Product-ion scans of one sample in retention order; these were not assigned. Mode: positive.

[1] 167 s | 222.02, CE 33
83.93 190
118.85 52
132.96 47
163.12 87
164.27 80
165.09 131
175.30 51
177.07 54
178.09 116
187.19 52
193.41 130
203.23 273
204.08 999
205.11 217

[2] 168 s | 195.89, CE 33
163.11 210
163.92 999
177.08 162
178.05 74
179.07 41
181.65 53

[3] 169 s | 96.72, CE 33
95.86 587
96.92 999

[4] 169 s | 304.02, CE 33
199.17 205
285.98 33
286.81 999

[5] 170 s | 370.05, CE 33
335.21 999
352.99 81

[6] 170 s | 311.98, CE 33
163.11 65
294.13 49
294.93 999

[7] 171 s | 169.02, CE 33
136.82 48
139.94 30
141.09 139
149.99 524
151.07 999
152.04 526

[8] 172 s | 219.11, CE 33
202.03 999

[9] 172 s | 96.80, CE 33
95.86 539
96.86 999

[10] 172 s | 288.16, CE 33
160.92 76
180.11 62
217.00 91
235.11 151
252.15 45
252.91 793
270.90 999

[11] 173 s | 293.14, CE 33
135.94 199
143.93 349
184.98 314
215.32 329
234.28 534
238.99 561
247.07 249
250.48 435
259.96 208
261.40 631
269.35 238
274.25 381
275.22 999
275.98 728

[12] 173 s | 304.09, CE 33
199.09 211
285.30 33
286.84 999

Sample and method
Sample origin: Nicotiana tabacum
Material: leaf
Method: LC-MS positive ion mode, Thermo LTQ
Strain: White Burley
Title: M-CMV infected Nicotiana tabacum
